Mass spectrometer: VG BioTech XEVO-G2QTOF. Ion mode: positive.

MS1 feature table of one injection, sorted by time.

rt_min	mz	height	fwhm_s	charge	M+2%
11.34	210.146	1.3e2	12	-	-
11.34	658.506	1.3e2	9	-	-
11.34	267.269	1.2e2	11	-	-
11.36	171.149	3.8e2	29	-	-
11.36	207.159	3.4e2	11	-	-
11.36	395.223	3.2e2	4	-	-
11.36	335.199	2.1e2	11	-	-
11.36	351.189	1.6e2	12	-	-
11.36	153.144	1.4e2	10	-	-
11.37	235.184	2.9e2	8	-	-
11.37	202.178	2.9e2	10	-	-
11.37	339.347	2.6e2	10	-	-
11.37	236.139	1.9e2	28	-	-
11.37	140.997	1.8e2	13	-	-
11.37	90.504	1.6e2	19	-	-
11.37	539.159	1.4e2	7	-	-
11.37	227.182	1.3e2	11	-	-
11.39	182.191	2.8e2	14	-	-
11.39	102.071	2.4e2	5	-	-
11.39	411.230	1.8e2	8	-	-
11.39	181.987	1.3e2	9	-	-
11.39	100.075	1.3e2	12	-	-
11.43	200.996	3.8e2	20	-	-
11.43	170.096	1.7e2	10	-	-
11.44	645.240	3.2e2	7	-	-
11.44	212.131	1.7e2	10	-	-
11.44	191.960	1.6e2	10	-	-
11.44	86.078	1.2e2	8	-	-
11.44	633.112	1.2e2	9	-	-
11.46	236.143	2.5e2	13	-	-
11.46	367.190	2.2e2	7	-	-
11.46	182.187	2.0e2	8	-	-
11.46	610.180	1.5e2	13	-	-
11.46	242.280	1.5e2	8	-	-
11.46	231.096	1.2e2	15	-	-
11.48	284.293	2.7e2	7	-	-
11.48	236.960	1.7e2	13	-	-
11.49	335.191	1.7e2	9	-	-
11.49	236.965	1.3e2	15	-	-
11.49	282.907	1.2e2	8	-	-
